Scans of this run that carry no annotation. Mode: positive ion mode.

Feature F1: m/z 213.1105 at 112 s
{"peak_list": [[84.970,27],[129.050,22],[143.988,26],[193.070,26],[213.107,100]]}

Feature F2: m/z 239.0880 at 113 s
{"peak_list": [[119.084,24],[139.041,42],[161.095,20],[163.024,21],[183.120,19],[212.106,19],[222.071,23],[223.024,19],[237.219,18],[239.088,100]]}

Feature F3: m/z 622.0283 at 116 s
{"peak_list": [[184.965,5],[186.975,5],[247.931,4],[290.936,5],[329.955,4],[352.022,4],[393.977,6],[413.970,5],[540.004,14],[622.030,100]]}

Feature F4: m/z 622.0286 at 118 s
{"peak_list": [[212.923,4],[229.928,4],[269.940,4],[331.950,5],[351.958,4],[393.978,5],[494.030,5],[539.997,17],[558.020,6],[622.031,100]]}

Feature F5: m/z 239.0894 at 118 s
{"peak_list": [[84.957,15],[109.103,20],[119.092,24],[139.045,15],[145.094,10],[157.095,5],[172.116,33],[237.218,15],[239.087,100]]}

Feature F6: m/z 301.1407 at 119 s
{"peak_list": [[101.060,89],[141.147,89],[167.018,57],[189.972,96],[214.167,86],[244.737,70],[258.931,77],[273.067,70],[275.066,81],[278.942,100]]}

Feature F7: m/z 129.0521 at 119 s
{"peak_list": [[100.074,5],[116.004,5],[129.052,100]]}

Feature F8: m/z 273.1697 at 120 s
{"peak_list": [[163.158,12],[169.194,21],[215.107,13],[217.157,14],[230.989,12],[236.906,12],[253.959,17],[255.278,15],[271.153,11],[273.167,100]]}

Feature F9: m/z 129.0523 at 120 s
{"peak_list": [[83.012,6],[129.052,100]]}

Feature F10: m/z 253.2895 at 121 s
{"peak_list": [[142.169,8],[157.116,9],[163.025,12],[180.109,10],[198.932,18],[213.918,9],[217.937,11],[234.952,100],[235.139,13],[237.194,9]]}

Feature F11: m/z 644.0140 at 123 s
{"peak_list": [[309.243,15],[401.861,20],[407.325,14],[427.277,11],[438.883,13],[486.269,12],[496.048,11],[507.964,11],[560.826,11],[644.008,100]]}

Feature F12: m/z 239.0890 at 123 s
{"peak_list": [[96.996,21],[152.156,17],[171.117,22],[180.142,16],[184.129,17],[207.119,20],[226.005,21],[230.037,16],[237.089,14],[239.087,100]]}

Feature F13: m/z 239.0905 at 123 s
{"peak_list": [[95.086,15],[163.077,9],[172.120,15],[180.945,9],[196.043,11],[202.999,12],[212.165,13],[222.195,9],[222.989,6],[239.091,100]]}

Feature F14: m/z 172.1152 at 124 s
{"peak_list": [[116.055,75],[163.963,66],[172.118,100]]}

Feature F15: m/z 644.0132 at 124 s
{"peak_list": [[339.274,17],[389.228,12],[434.947,17],[490.924,13],[497.803,22],[513.837,10],[514.425,13],[529.294,11],[585.782,14],[644.006,100]]}

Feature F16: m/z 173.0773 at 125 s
{"peak_list": [[102.089,63],[113.095,36],[113.986,22],[116.054,28],[118.066,26],[122.019,40],[132.004,18],[146.028,18],[150.013,64],[173.077,100]]}

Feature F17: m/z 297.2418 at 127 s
{"peak_list": [[159.080,8],[161.099,10],[224.099,11],[237.050,9],[242.812,8],[252.085,10],[261.221,9],[289.201,8],[295.192,9],[297.240,100]]}

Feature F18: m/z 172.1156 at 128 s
{"peak_list": [[113.100,60],[116.051,82],[131.992,48],[150.005,40],[154.962,100],[155.142,19],[156.981,71],[172.112,14]]}

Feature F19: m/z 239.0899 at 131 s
{"peak_list": [[151.110,22],[161.097,29],[163.089,24],[189.070,30],[191.067,13],[202.925,20],[221.078,43],[221.136,16],[229.042,15],[239.087,100]]}

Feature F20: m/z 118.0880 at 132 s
{"peak_list": [[91.054,24],[108.042,28],[118.086,100]]}

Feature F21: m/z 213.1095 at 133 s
{"peak_list": [[84.961,15],[116.005,56],[118.095,59],[143.995,36],[162.010,100],[170.033,78],[194.151,55]]}

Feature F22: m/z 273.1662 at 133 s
{"peak_list": [[99.118,20],[163.145,16],[204.937,14],[229.929,15],[237.170,14],[253.930,15],[255.268,28],[257.243,16],[261.067,15],[273.169,100]]}

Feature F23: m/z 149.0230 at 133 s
{"peak_list": [[115.077,42],[130.007,100],[131.167,28],[132.969,38]]}

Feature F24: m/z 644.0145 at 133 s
{"peak_list": [[342.211,16],[342.834,16],[389.842,24],[440.395,20],[454.554,16],[503.832,19],[519.608,27],[525.685,31],[624.805,16],[644.011,100]]}

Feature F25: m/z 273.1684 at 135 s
{"peak_list": [[107.070,22],[121.068,23],[129.055,18],[157.045,17],[163.152,22],[186.005,17],[210.155,16],[237.219,36],[245.041,26],[273.169,100]]}

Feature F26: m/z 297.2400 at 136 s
{"peak_list": [[151.023,17],[168.095,11],[214.986,10],[217.965,9],[236.988,13],[259.119,12],[269.069,16],[273.135,12],[281.213,12],[297.240,100]]}

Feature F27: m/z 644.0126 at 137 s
{"peak_list": [[251.122,14],[287.978,16],[360.296,17],[371.877,13],[418.836,13],[422.857,14],[433.216,18],[441.875,16],[591.146,13],[644.015,100]]}

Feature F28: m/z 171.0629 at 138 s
{"peak_list": [[84.047,36],[112.104,20],[149.048,20],[150.013,8],[155.109,28],[158.153,24],[168.014,12],[171.063,100]]}

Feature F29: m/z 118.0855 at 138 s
{"peak_list": [[92.048,51],[100.111,48],[100.999,29],[113.025,32],[118.088,100]]}

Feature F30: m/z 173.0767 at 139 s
{"peak_list": [[97.059,22],[116.052,44],[138.969,44],[148.051,24],[150.014,26],[155.109,21],[173.076,100]]}

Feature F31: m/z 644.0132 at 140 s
{"peak_list": [[295.258,12],[301.148,10],[325.275,9],[414.037,11],[462.917,16],[474.914,18],[566.943,9],[580.815,9],[589.068,16],[644.009,100]]}

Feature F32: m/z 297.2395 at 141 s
{"peak_list": [[163.097,8],[167.109,11],[173.080,10],[200.127,15],[201.183,9],[239.089,7],[257.260,17],[258.250,7],[281.153,12],[297.241,100]]}

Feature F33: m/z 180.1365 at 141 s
{"peak_list": [[120.903,31],[145.049,26],[152.071,11],[158.026,22],[159.049,20],[162.010,17],[163.003,27],[163.080,25],[163.099,42],[180.138,100]]}

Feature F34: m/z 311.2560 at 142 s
{"peak_list": [[157.087,21],[185.135,17],[193.074,18],[238.954,14],[253.296,20],[275.988,14],[278.916,15],[295.291,15],[309.194,14],[311.257,100]]}

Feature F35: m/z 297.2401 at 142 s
{"peak_list": [[97.066,18],[197.139,25],[220.086,18],[226.944,29],[252.124,17],[271.920,20],[277.024,25],[295.208,20],[295.286,15],[297.239,100]]}

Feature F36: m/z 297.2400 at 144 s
{"peak_list": [[87.045,21],[123.041,16],[134.105,16],[157.083,16],[169.101,14],[210.887,16],[211.149,16],[269.011,15],[295.247,15],[297.240,100]]}

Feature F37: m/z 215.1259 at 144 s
{"peak_list": [[111.115,19],[141.160,15],[174.999,15],[183.062,10],[197.156,11],[199.997,13],[215.127,100]]}

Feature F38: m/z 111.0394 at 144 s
{"peak_list": [[74.989,48],[79.016,50],[88.023,100],[98.897,13],[100.034,57]]}

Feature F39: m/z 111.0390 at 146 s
{"peak_list": [[79.018,100],[96.023,89],[99.015,77]]}

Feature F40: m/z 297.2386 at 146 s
{"peak_list": [[145.090,10],[163.105,12],[175.110,11],[203.129,13],[231.101,10],[253.195,9],[270.914,14],[281.214,9],[295.201,10],[297.235,100]]}

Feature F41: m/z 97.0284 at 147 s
{"peak_list": [[97.009,100],[97.029,40]]}

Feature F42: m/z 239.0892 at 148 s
{"peak_list": [[111.117,11],[141.096,14],[172.111,11],[185.108,10],[196.027,12],[199.048,11],[217.089,16],[223.160,12],[233.086,13],[239.091,100]]}

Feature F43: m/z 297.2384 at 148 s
{"peak_list": [[95.084,14],[175.113,13],[183.118,11],[239.089,16],[257.994,9],[261.222,9],[276.256,10],[279.031,11],[279.232,11],[297.242,100]]}

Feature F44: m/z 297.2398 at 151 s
{"peak_list": [[95.083,15],[149.025,16],[169.122,19],[180.905,16],[252.916,16],[253.139,16],[263.198,19],[279.106,14],[295.266,19],[297.237,100]]}

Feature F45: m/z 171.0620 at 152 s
{"peak_list": [[98.099,36],[163.122,22],[171.064,100]]}

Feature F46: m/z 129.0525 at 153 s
{"peak_list": [[106.017,5],[129.053,100]]}

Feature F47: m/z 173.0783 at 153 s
{"peak_list": [[96.995,23],[116.965,31],[124.972,49],[131.994,16],[138.950,20],[150.012,26],[151.025,34],[152.078,45],[164.009,33],[173.078,100]]}

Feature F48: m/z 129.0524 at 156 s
{"peak_list": [[127.989,2],[128.855,1],[129.053,100],[129.093,4],[129.110,5]]}

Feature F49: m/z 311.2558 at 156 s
{"peak_list": [[83.084,17],[85.101,28],[99.120,15],[101.058,17],[141.168,19],[201.156,15],[251.184,17],[265.090,13],[293.160,19],[311.256,100]]}

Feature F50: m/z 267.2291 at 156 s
{"peak_list": [[98.987,35],[115.115,30],[124.121,26],[152.072,31],[227.057,28],[232.935,34],[243.010,26],[249.134,31],[249.216,30],[267.229,100]]}

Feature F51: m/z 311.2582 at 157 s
{"peak_list": [[85.107,80],[103.078,78],[113.142,100],[133.099,81],[173.010,74],[191.059,68],[192.095,86],[214.010,78],[235.154,72],[247.168,92]]}

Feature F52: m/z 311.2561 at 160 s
{"peak_list": [[85.099,51],[141.180,26],[225.000,36],[253.214,34],[277.198,28],[295.264,23],[308.070,22],[309.168,20],[309.222,21],[311.254,100]]}

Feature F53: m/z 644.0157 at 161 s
{"peak_list": [[225.049,18],[271.247,15],[408.851,22],[409.828,29],[413.268,19],[460.907,17],[510.909,16],[565.097,16],[602.802,16],[644.014,100]]}

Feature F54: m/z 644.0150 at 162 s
{"peak_list": [[348.001,46],[354.902,32],[444.292,34],[451.487,40],[462.976,32],[487.208,54],[497.843,33],[501.073,34],[550.775,40],[644.017,100]]}

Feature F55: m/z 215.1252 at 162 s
{"peak_list": [[112.037,20],[123.038,17],[145.014,11],[163.147,16],[174.972,34],[175.971,21],[191.104,15],[193.001,13],[197.021,18],[215.122,100]]}

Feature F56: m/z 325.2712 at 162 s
{"peak_list": [[95.079,30],[117.100,31],[169.045,23],[183.061,25],[249.248,28],[266.954,23],[309.234,29],[309.316,28],[323.069,24],[325.272,100]]}

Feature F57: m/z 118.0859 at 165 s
{"peak_list": [[117.053,19],[118.087,100],[118.164,8],[118.564,4]]}

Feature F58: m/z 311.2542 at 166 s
{"peak_list": [[99.112,22],[117.119,22],[137.153,23],[156.187,20],[230.008,32],[250.936,21],[251.125,26],[253.292,23],[263.946,24],[311.256,100]]}

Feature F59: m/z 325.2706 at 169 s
{"peak_list": [[101.059,27],[197.007,27],[207.168,27],[220.131,28],[237.092,29],[238.022,26],[303.293,32],[309.251,25],[323.272,25],[325.272,100]]}

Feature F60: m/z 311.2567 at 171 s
{"peak_list": [[91.056,23],[97.100,24],[177.164,23],[249.937,21],[251.225,19],[271.126,25],[279.163,35],[295.178,20],[309.175,23],[311.257,100]]}

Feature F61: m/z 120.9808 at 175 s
{"peak_list": [[84.959,100],[102.014,13],[102.973,17],[104.005,4],[116.005,16]]}

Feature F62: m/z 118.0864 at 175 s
{"peak_list": [[118.035,29],[118.086,100]]}

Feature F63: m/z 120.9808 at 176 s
{"peak_list": [[84.960,100],[99.026,4],[102.973,27],[120.981,10]]}

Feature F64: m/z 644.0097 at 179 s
{"peak_list": [[305.265,17],[387.221,17],[389.388,21],[395.131,23],[511.058,15],[522.745,17],[554.771,16],[585.340,19],[601.950,16],[644.012,100]]}

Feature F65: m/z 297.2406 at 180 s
{"peak_list": [[87.043,7],[191.024,5],[197.902,6],[201.067,5],[219.010,5],[239.921,5],[243.206,6],[253.151,5],[255.092,5],[297.241,100]]}

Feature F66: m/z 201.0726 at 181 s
{"peak_list": [[87.029,14],[117.082,6],[159.972,3],[161.130,12],[163.145,10],[182.983,10],[183.101,10],[201.072,100]]}

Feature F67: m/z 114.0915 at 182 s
{"peak_list": [[96.078,4],[114.092,100]]}

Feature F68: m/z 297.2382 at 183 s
{"peak_list": [[97.067,13],[180.074,10],[199.150,12],[223.153,11],[230.873,13],[255.133,13],[264.196,15],[281.294,14],[295.208,10],[297.242,100]]}

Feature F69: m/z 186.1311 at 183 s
{"peak_list": [[81.076,48],[143.994,56],[148.974,46],[162.006,60],[162.106,44],[163.113,100],[163.135,71],[167.108,38],[169.059,39],[181.130,84]]}

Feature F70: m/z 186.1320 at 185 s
{"peak_list": [[132.960,31],[139.079,31],[139.112,33],[159.083,46],[162.012,44],[163.122,31],[180.112,34],[181.125,86],[182.137,42],[186.131,100]]}

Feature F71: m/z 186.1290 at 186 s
{"peak_list": [[85.002,20],[97.066,32],[127.091,24],[143.996,30],[151.074,31],[162.006,23],[163.113,100],[164.120,48],[166.991,30],[186.132,66]]}

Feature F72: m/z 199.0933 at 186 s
{"peak_list": [[121.099,26],[122.992,24],[153.065,19],[169.073,13],[176.965,14],[180.136,13],[181.082,16],[199.094,100]]}

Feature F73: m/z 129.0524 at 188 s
{"peak_list": [[98.511,8],[99.545,8],[115.503,6],[129.052,100]]}

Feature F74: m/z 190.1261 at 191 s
{"peak_list": [[97.100,2],[103.010,5],[115.073,11],[129.051,5],[134.940,13],[143.993,2],[170.960,7],[172.950,6],[177.132,7],[190.126,100]]}

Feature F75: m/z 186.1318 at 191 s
{"peak_list": [[127.098,47],[145.085,27],[145.103,67],[154.071,37],[156.118,32],[162.006,30],[163.119,94],[181.100,44],[181.126,100],[186.128,35]]}

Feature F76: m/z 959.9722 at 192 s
{"peak_list": [[336.159,26],[634.814,20],[738.728,21],[774.789,21],[794.248,25],[816.082,25],[846.727,22],[941.016,28],[958.003,24],[959.961,100]]}

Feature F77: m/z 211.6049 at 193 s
{"peak_list": [[96.016,100],[117.088,69],[165.009,69],[169.951,66],[191.090,71],[193.161,40],[195.012,57],[195.127,88],[200.151,79],[204.092,85]]}

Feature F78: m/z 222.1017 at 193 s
{"peak_list": [[105.032,37],[144.076,41],[159.966,40],[161.016,29],[172.115,100],[177.010,24],[183.001,51],[199.095,48],[204.097,43],[219.088,21]]}

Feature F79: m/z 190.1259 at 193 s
{"peak_list": [[115.076,8],[129.050,6],[131.085,4],[134.057,6],[146.062,6],[155.106,5],[167.037,16],[168.032,1],[182.143,6],[190.126,100]]}

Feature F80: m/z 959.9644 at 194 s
{"peak_list": [[247.087,29],[383.134,38],[392.000,45],[424.997,31],[586.728,36],[633.015,36],[819.757,49],[849.016,37],[942.202,43],[959.960,100]]}

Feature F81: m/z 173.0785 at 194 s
{"peak_list": [[138.982,18],[155.097,14],[162.069,22],[173.077,100]]}

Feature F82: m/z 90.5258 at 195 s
{"peak_list": [[88.025,100],[88.368,85],[88.523,50]]}

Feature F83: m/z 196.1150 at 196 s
{"peak_list": [[99.078,41],[123.021,39],[133.996,83],[163.052,100],[167.039,57],[176.978,74],[179.095,57],[185.009,50],[193.082,62],[196.116,88]]}

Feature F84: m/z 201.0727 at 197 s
{"peak_list": [[98.015,14],[127.004,19],[134.947,23],[135.005,14],[161.010,16],[162.060,8],[183.085,22],[184.975,14],[185.086,19],[201.071,100]]}

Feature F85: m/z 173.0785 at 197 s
{"peak_list": [[115.092,38],[124.973,42],[134.016,41],[139.071,29],[148.051,33],[150.012,88],[156.012,29],[156.106,26],[156.967,30],[173.078,100]]}

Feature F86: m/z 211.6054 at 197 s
{"peak_list": [[94.073,68],[158.949,97],[173.141,88],[176.983,100],[182.087,72],[193.134,68],[193.973,50],[195.126,52],[199.090,79],[202.963,89]]}

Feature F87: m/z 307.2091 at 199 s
{"peak_list": [[115.077,47],[117.091,48],[129.051,54],[181.007,49],[191.024,49],[239.112,100],[256.098,49],[270.926,60],[298.102,70],[302.975,65]]}

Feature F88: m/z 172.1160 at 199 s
{"peak_list": [[116.054,100],[117.047,11],[150.029,68],[155.136,15],[172.119,35]]}

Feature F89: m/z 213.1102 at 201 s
{"peak_list": [[99.990,22],[105.036,20],[125.099,25],[126.971,13],[139.079,12],[158.048,34],[188.971,27],[193.006,15],[195.123,19],[213.112,100]]}

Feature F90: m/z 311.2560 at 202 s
{"peak_list": [[85.104,17],[137.013,18],[141.092,18],[169.194,17],[189.047,20],[200.099,14],[225.144,16],[271.152,18],[294.996,14],[311.257,100]]}

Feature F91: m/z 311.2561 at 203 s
{"peak_list": [[85.080,18],[99.115,15],[101.101,15],[141.166,28],[182.041,17],[198.119,15],[267.109,15],[273.957,14],[309.216,14],[311.255,100]]}

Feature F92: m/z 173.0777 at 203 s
{"peak_list": [[118.958,25],[132.034,19],[137.136,21],[149.060,45],[153.053,30],[156.101,24],[156.134,3],[173.079,100]]}

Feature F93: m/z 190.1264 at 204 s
{"peak_list": [[75.016,7],[115.076,7],[124.995,12],[134.066,10],[135.110,7],[154.994,7],[160.133,7],[167.037,17],[170.109,9],[190.125,100]]}

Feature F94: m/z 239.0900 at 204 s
{"peak_list": [[87.051,22],[156.994,7],[162.959,20],[172.996,26],[180.132,26],[181.026,21],[185.134,20],[187.167,17],[221.141,24],[239.089,100]]}

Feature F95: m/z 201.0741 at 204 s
{"peak_list": [[133.010,4],[146.029,13],[151.076,11],[157.029,14],[178.980,14],[182.981,12],[183.105,15],[184.143,16],[185.065,7],[201.073,100]]}

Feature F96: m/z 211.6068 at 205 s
{"peak_list": [[81.071,76],[83.089,57],[125.013,94],[131.085,74],[137.055,100],[161.018,62],[179.102,78],[193.001,63],[199.889,66],[210.065,88]]}

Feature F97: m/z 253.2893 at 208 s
{"peak_list": [[85.098,23],[141.166,26],[178.133,19],[204.085,20],[216.965,24],[217.084,23],[234.950,100],[235.003,28],[237.083,39],[241.050,21]]}

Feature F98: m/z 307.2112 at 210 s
{"peak_list": [[89.062,18],[107.076,21],[115.114,18],[123.116,15],[137.009,18],[149.137,14],[171.012,15],[240.119,18],[270.915,22],[307.213,100]]}

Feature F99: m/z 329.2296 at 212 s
{"peak_list": [[85.102,8],[129.053,14],[228.101,8],[249.107,10],[276.909,8],[312.917,8],[313.200,6],[316.071,6],[327.195,6],[329.231,100]]}

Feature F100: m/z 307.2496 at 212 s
{"peak_list": [[83.083,44],[107.073,72],[114.089,54],[115.074,49],[127.145,54],[171.014,100],[243.957,44],[285.052,51],[288.922,49],[289.163,59]]}

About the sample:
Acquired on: maXis
Method: C18 reverse phase, ESI positive, maXis
Run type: blank
Dataset: Shiseido skin samples
Repository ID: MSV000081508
